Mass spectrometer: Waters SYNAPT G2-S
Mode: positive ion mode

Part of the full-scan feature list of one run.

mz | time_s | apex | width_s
163.078 | 715 | 3.5e2 | 1
220.112 | 715 | 2.5e2 | 1
280.097 | 716 | 2.8e2 | 3
504.110 | 716 | 2.8e2 | 2
136.023 | 716 | 3.0e2 | 1
356.075 | 716 | 3.3e2 | 1
179.065 | 716 | 2.8e2 | 3
105.035 | 717 | 2.9e2 | 2
235.170 | 717 | 2.6e2 | 1
159.116 | 717 | 3.6e2 | 2
280.101 | 717 | 2.8e2 | 3
133.064 | 718 | 3.3e2 | 1
178.131 | 718 | 2.6e2 | 1
355.071 | 718 | 3.9e2 | 1
77.040 | 718 | 3.2e2 | 1
220.182 | 719 | 2.5e2 | 2
187.128 | 719 | 3.0e2 | 1
119.087 | 719 | 2.9e2 | 6
172.151 | 719 | 2.4e2 | 1
503.110 | 719 | 4.3e2 | 2
119.085 | 719 | 3.2e2 | 1
158.098 | 719 | 2.4e2 | 1
133.065 | 719 | 2.6e2 | 1
133.067 | 720 | 2.4e2 | 1
187.127 | 720 | 3.0e2 | 5
133.103 | 720 | 2.5e2 | 2
355.072 | 720 | 3.2e2 | 1
282.051 | 722 | 3.5e2 | 3
429.087 | 723 | 4.4e2 | 1
121.065 | 723 | 3.4e2 | 2
104.050 | 723 | 3.1e2 | 4
355.070 | 723 | 3.2e2 | 1
179.064 | 723 | 3.1e2 | 3
180.113 | 723 | 3.6e2 | 1
163.076 | 723 | 2.8e2 | 6
104.050 | 724 | 3.1e2 | 2
117.070 | 725 | 3.0e2 | 2
199.181 | 725 | 4.2e2 | 3
220.180 | 725 | 2.5e2 | 1
136.022 | 725 | 2.4e2 | 1
355.070 | 726 | 4.3e2 | 2
123.044 | 726 | 2.8e2 | 1
179.064 | 727 | 3.2e2 | 2
133.066 | 727 | 2.9e2 | 1
180.109 | 727 | 2.5e2 | 1
251.122 | 728 | 3.0e2 | 1
119.085 | 728 | 3.0e2 | 1
199.181 | 728 | 2.9e2 | 1
105.071 | 728 | 2.4e2 | 2
251.125 | 728 | 2.4e2 | 1
119.087 | 728 | 3.4e2 | 2
122.062 | 728 | 3.1e2 | 1
163.076 | 728 | 2.6e2 | 1
429.087 | 729 | 3.1e2 | 1
163.078 | 729 | 3.1e2 | 1
221.156 | 729 | 3.8e2 | 1
77.039 | 729 | 3.9e2 | 2
280.098 | 729 | 3.8e2 | 2
161.133 | 729 | 2.5e2 | 1
133.067 | 730 | 3.0e2 | 1
504.111 | 730 | 2.9e2 | 1
91.056 | 730 | 3.1e2 | 1
169.089 | 730 | 2.6e2 | 1
162.101 | 730 | 2.6e2 | 1
199.181 | 731 | 3.4e2 | 1
355.066 | 731 | 2.4e2 | 3
220.180 | 731 | 3.4e2 | 2
203.178 | 731 | 2.5e2 | 1
105.071 | 731 | 2.5e2 | 2
119.086 | 732 | 3.9e2 | 1
199.181 | 732 | 3.6e2 | 2
503.107 | 732 | 3.9e2 | 2
133.066 | 732 | 3.4e2 | 1
117.070 | 732 | 3.2e2 | 4
171.101 | 732 | 2.6e2 | 2
121.067 | 733 | 3.2e2 | 1
109.102 | 733 | 2.4e2 | 1
355.071 | 733 | 4.4e2 | 4
203.086 | 733 | 2.4e2 | 2
280.098 | 733 | 3.0e2 | 3
159.117 | 733 | 2.8e2 | 4
159.120 | 735 | 3.1e2 | 3
79.055 | 735 | 2.5e2 | 1
179.063 | 735 | 3.2e2 | 2
163.077 | 736 | 2.7e2 | 4
356.073 | 736 | 2.4e2 | 1
163.112 | 736 | 2.4e2 | 2
235.172 | 736 | 4.2e2 | 1
133.067 | 737 | 3.1e2 | 1
119.086 | 737 | 3.2e2 | 4
220.180 | 737 | 2.6e2 | 1
130.031 | 738 | 2.6e2 | 1
193.158 | 738 | 2.7e2 | 1
174.128 | 738 | 2.7e2 | 2
122.061 | 738 | 4.1e2 | 1
199.181 | 738 | 3.1e2 | 2
91.055 | 738 | 2.5e2 | 1
355.068 | 739 | 3.6e2 | 1
503.114 | 739 | 4.0e2 | 1
280.102 | 739 | 2.4e2 | 1
117.070 | 739 | 2.5e2 | 2
179.065 | 740 | 3.8e2 | 1
121.029 | 740 | 2.7e2 | 2
136.076 | 740 | 2.6e2 | 3
281.056 | 740 | 4.2e2 | 1
89.072 | 740 | 2.5e2 | 1
235.170 | 741 | 3.4e2 | 1
159.119 | 741 | 3.0e2 | 4
217.103 | 741 | 2.7e2 | 1
429.094 | 741 | 2.5e2 | 1
162.102 | 742 | 2.7e2 | 1
122.061 | 742 | 4.2e2 | 2
133.067 | 742 | 3.9e2 | 2
199.182 | 742 | 3.9e2 | 2
280.097 | 742 | 3.4e2 | 1
91.055 | 742 | 2.4e2 | 1
161.133 | 743 | 2.7e2 | 1
177.165 | 743 | 2.5e2 | 1
355.071 | 743 | 3.3e2 | 2
199.179 | 743 | 3.8e2 | 1
169.102 | 743 | 2.5e2 | 1
159.116 | 744 | 2.9e2 | 4
163.076 | 744 | 3.2e2 | 1
77.039 | 744 | 2.7e2 | 1
178.131 | 745 | 2.5e2 | 1
503.106 | 745 | 3.6e2 | 4
119.088 | 745 | 2.6e2 | 3
429.084 | 745 | 2.6e2 | 1
170.100 | 745 | 3.1e2 | 2
203.179 | 745 | 2.5e2 | 3
280.096 | 745 | 2.4e2 | 4
371.102 | 746 | 2.6e2 | 2
148.040 | 746 | 2.5e2 | 3
119.086 | 747 | 4.3e2 | 3
203.085 | 747 | 2.5e2 | 2
180.109 | 747 | 2.8e2 | 2
355.069 | 748 | 4.4e2 | 3
187.124 | 748 | 3.1e2 | 1
282.049 | 748 | 2.5e2 | 1
133.063 | 748 | 2.4e2 | 2
429.088 | 748 | 2.8e2 | 4
104.050 | 749 | 2.4e2 | 1
122.060 | 749 | 3.7e2 | 5
205.157 | 749 | 2.9e2 | 1
79.054 | 749 | 2.9e2 | 1
235.170 | 750 | 2.8e2 | 2
199.181 | 750 | 3.7e2 | 2
163.075 | 751 | 2.4e2 | 3
123.044 | 751 | 2.8e2 | 1
504.106 | 751 | 2.6e2 | 1
93.070 | 751 | 2.5e2 | 1
183.096 | 751 | 3.3e2 | 1
503.103 | 751 | 4.3e2 | 1
105.070 | 752 | 2.9e2 | 1
220.113 | 752 | 2.5e2 | 1
158.097 | 752 | 2.4e2 | 1
271.263 | 752 | 2.4e2 | 1
131.084 | 752 | 2.4e2 | 1
122.060 | 752 | 3.5e2 | 3
163.077 | 752 | 2.5e2 | 2
119.085 | 752 | 3.6e2 | 1
187.125 | 752 | 3.6e2 | 1
178.129 | 753 | 2.8e2 | 2
122.061 | 753 | 3.5e2 | 1
161.134 | 753 | 3.2e2 | 1
185.133 | 754 | 2.4e2 | 1
133.065 | 754 | 3.4e2 | 1
117.071 | 754 | 3.0e2 | 2
355.065 | 754 | 3.2e2 | 3
219.171 | 755 | 3.7e2 | 1
121.064 | 755 | 3.2e2 | 1
119.087 | 755 | 3.4e2 | 1
179.063 | 755 | 3.3e2 | 1
429.084 | 755 | 2.9e2 | 2
122.060 | 755 | 3.5e2 | 1
235.170 | 755 | 3.0e2 | 2
117.070 | 756 | 3.6e2 | 1
158.097 | 756 | 3.2e2 | 1
187.125 | 756 | 3.3e2 | 2
133.063 | 756 | 3.2e2 | 1
159.116 | 756 | 4.1e2 | 3
223.063 | 756 | 3.5e2 | 1
199.179 | 756 | 2.8e2 | 2
109.064 | 756 | 2.4e2 | 1
503.103 | 757 | 3.7e2 | 2
445.118 | 757 | 2.5e2 | 4
235.167 | 758 | 3.4e2 | 3
235.170 | 758 | 2.7e2 | 3
175.148 | 760 | 2.6e2 | 2
207.032 | 760 | 2.6e2 | 4
503.112 | 760 | 2.5e2 | 3
169.088 | 760 | 2.9e2 | 3
355.068 | 760 | 2.7e2 | 3
91.054 | 760 | 2.4e2 | 3
119.086 | 760 | 3.8e2 | 1
133.065 | 760 | 2.7e2 | 1
174.128 | 761 | 2.4e2 | 1
280.096 | 762 | 2.8e2 | 5
179.063 | 762 | 3.4e2 | 2
130.033 | 762 | 2.8e2 | 1
